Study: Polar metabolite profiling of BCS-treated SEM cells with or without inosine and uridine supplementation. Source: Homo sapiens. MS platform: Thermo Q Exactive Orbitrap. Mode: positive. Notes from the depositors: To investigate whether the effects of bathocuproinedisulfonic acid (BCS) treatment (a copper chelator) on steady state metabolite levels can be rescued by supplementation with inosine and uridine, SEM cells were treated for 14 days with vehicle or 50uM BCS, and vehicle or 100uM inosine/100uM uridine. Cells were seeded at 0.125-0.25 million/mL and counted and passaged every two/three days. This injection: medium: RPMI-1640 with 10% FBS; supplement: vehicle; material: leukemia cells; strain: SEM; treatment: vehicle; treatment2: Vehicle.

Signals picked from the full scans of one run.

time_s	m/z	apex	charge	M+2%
497	284.028	1.6e5	-	-
497	539.038	1.5e5	-	-
497	562.103	1.4e5	-	-
497	521.994	1.3e5	-	-
497	170.118	1.2e5	-	-
497	482.404	1.2e5	-	-
497	377.051	1.1e5	-	-
497	410.128	9.8e4	-	-
498	293.097	7.3e5	-	-
498	486.071	7.0e5	1	-
498	165.087	5.2e5	-	-
498	253.091	4.0e5	-	-
498	232.081	3.5e5	-	-
498	173.056	3.4e5	-	-
498	393.082	3.2e5	-	-
498	416.066	3.1e5	-	-
498	289.053	2.5e5	-	-
498	240.047	2.4e5	-	-
498	230.027	2.3e5	-	-
498	154.050	2.2e5	-	-
498	260.076	1.8e5	-	-
498	507.064	1.8e5	-	-
498	680.477	1.7e5	-	-
498	559.070	1.7e5	-	-
498	250.111	1.6e5	-	-
498	540.044	1.6e5	-	-
498	214.995	1.6e5	-	-
498	274.091	1.5e5	-	-
498	246.060	1.3e5	-	-
498	212.053	1.3e5	-	-
498	115.050	9.4e4	-	-
499	237.006	8.7e5	-	-
499	85.028	7.6e5	-	-
499	293.084	4.5e5	-	-
499	321.092	4.3e5	-	-
499	435.019	4.0e5	-	-
499	345.042	3.4e5	-	-
499	416.060	3.0e5	-	-
499	461.016	3.0e5	-	-
499	218.066	2.9e5	-	-
499	235.634	2.4e5	-	-
499	329.047	2.4e5	-	-
499	305.049	1.9e5	-	-
499	327.008	1.9e5	-	-
499	197.055	1.9e5	-	-
499	144.029	1.7e5	-	-
499	164.055	1.6e5	-	-
499	566.060	1.5e5	-	-
499	412.088	1.3e5	-	-
499	323.144	1.3e5	-	-
500	166.071	5.1e5	-	-
500	214.032	4.3e5	-	-
500	337.093	4.2e5	-	-
500	215.066	4.0e5	-	-
500	245.076	3.9e5	-	-
500	268.102	3.8e5	-	-
500	567.056	3.3e5	-	-
500	375.052	3.2e5	-	-
500	130.022	3.1e5	-	-
500	303.118	2.6e5	-	-
500	105.074	1.7e5	-	-
500	405.099	1.2e5	-	-
501	347.071	7.5e5	-	-
501	294.081	7.4e5	-	-
501	342.102	6.6e5	-	-
501	743.088	6.4e5	1	-
501	159.029	6.3e5	-	-
501	347.058	5.0e5	-	-
501	398.016	3.1e5	-	-
501	213.122	2.6e5	-	-
501	239.066	2.5e5	-	-
501	264.071	2.5e5	-	-
501	375.091	2.3e5	-	-
501	485.074	2.0e5	-	-
501	413.037	1.9e5	-	-
501	477.082	1.8e5	-	-
501	134.045	1.6e5	-	-
501	258.060	1.6e5	-	-
501	395.026	1.5e5	-	-
501	444.134	1.5e5	-	-
501	144.065	1.2e5	-	-
501	117.102	9.5e4	-	-
502	257.076	7.1e5	-	-
502	551.073	6.3e5	-	-
502	87.044	6.2e5	-	-
502	134.058	5.0e5	-	-
502	329.061	4.2e5	-	-
502	508.072	3.9e5	-	-
502	433.094	3.1e5	-	-
502	145.097	3.0e5	-	-
502	742.091	2.9e5	-	-
502	415.083	2.1e5	-	-
502	415.064	1.8e5	-	-
504	291.068	3.0e5	-	-
504	136.039	2.8e5	-	-
504	281.061	2.3e5	-	-
504	363.052	2.3e5	-	-
504	391.047	1.6e5	-	-
504	70.029	1.1e5	-	-
505	375.040	8.3e5	-	-
505	74.023	6.4e5	-	-
505	157.061	3.5e5	-	-
506	184.099	4.9e5	-	-
506	184.046	4.8e5	-	-
506	71.073	3.9e5	-	-
506	184.050	3.5e5	-	-
506	552.076	2.4e5	-	-
506	130.060	2.1e5	-	-
507	184.057	8.4e5	-	-
507	106.086	3.1e5	-	-
507	414.104	2.9e5	-	-
508	155.042	8.0e5	-	-
508	148.106	6.3e5	-	-
508	148.070	5.8e5	-	-
508	507.113	5.1e5	-	-
508	172.060	3.8e5	-	-
508	367.094	2.3e5	-	-
508	166.026	2.2e5	-	-
509	102.128	4.1e5	-	-
509	89.055	3.7e5	-	-
509	120.044	1.7e5	-	-
510	130.056	7.1e5	-	-
510	166.062	5.4e5	-	-
510	80.973	4.2e5	-	-
510	80.049	3.8e5	-	-
510	153.071	3.6e5	-	-
510	125.071	2.8e5	-	-
510	75.031	2.8e5	-	-
510	376.042	2.0e5	-	-
512	389.120	6.4e5	-	-
512	222.029	6.1e5	-	-
512	395.160	2.9e5	-	-
512	551.157	2.2e5	-	-
512	219.097	2.2e5	-	-
513	107.065	3.8e5	-	-
513	399.130	2.8e5	-	-
514	368.090	7.4e5	-	-
514	339.107	6.2e5	-	-
514	80.973	3.1e5	-	-
514	146.165	2.6e5	-	-
515	369.143	4.0e5	-	-
515	379.086	3.0e5	-	-
515	332.077	1.6e5	-	-
516	130.088	5.8e5	-	-
516	186.052	4.5e5	-	-
517	184.091	6.0e5	-	-
517	198.053	3.4e5	-	-
517	280.102	2.9e5	-	-
517	265.111	2.8e5	-	-
517	414.105	2.6e5	-	-
517	238.045	2.5e5	-	-
517	79.043	2.5e5	-	-
517	426.103	2.4e5	-	-
518	184.004	7.8e5	-	-
518	427.099	7.4e5	-	-
518	148.010	5.0e5	-	-
518	710.115	3.9e5	-	-
518	392.062	3.8e5	-	-
518	375.091	2.3e5	-	-
518	291.068	1.9e5	-	-
520	184.009	7.7e5	-	-
520	220.081	4.4e5	-	-
520	148.014	3.8e5	-	-
520	298.096	3.0e5	-	-
520	263.054	2.9e5	-	-
520	136.039	2.9e5	-	-
520	268.102	2.4e5	-	-
520	176.092	2.3e5	-	-
520	345.105	1.6e5	-	-
520	76.458	1.5e5	-	-
521	176.055	6.6e5	-	-
521	691.137	6.2e5	-	-
521	130.011	4.4e5	-	-
521	690.132	4.0e5	-	-
521	409.089	3.1e5	-	-
521	532.384	2.5e5	-	-
521	120.044	2.1e5	-	-
521	400.253	2.1e5	-	-
521	166.026	1.6e5	-	-
521	442.037	1.2e5	-	-
522	184.053	3.4e5	-	-
522	438.378	2.0e5	-	-
522	711.119	1.7e5	-	-
522	344.227	1.5e5	-	-
522	123.080	1.4e5	-	-
523	71.073	2.8e5	-	-
523	130.123	2.2e5	-	-
523	401.139	2.1e5	-	-
523	708.487	1.8e5	-	-
523	129.102	1.7e5	-	-
523	167.082	1.7e5	-	-
524	505.099	4.3e5	-	-
524	281.061	3.9e5	-	-
524	253.104	3.8e5	-	-
524	147.091	2.0e5	-	-
524	242.066	1.6e5	-	-
525	689.136	7.1e5	-	-
525	530.054	3.9e5	-	-
525	205.086	3.3e5	-	-
525	158.045	2.8e5	-	-
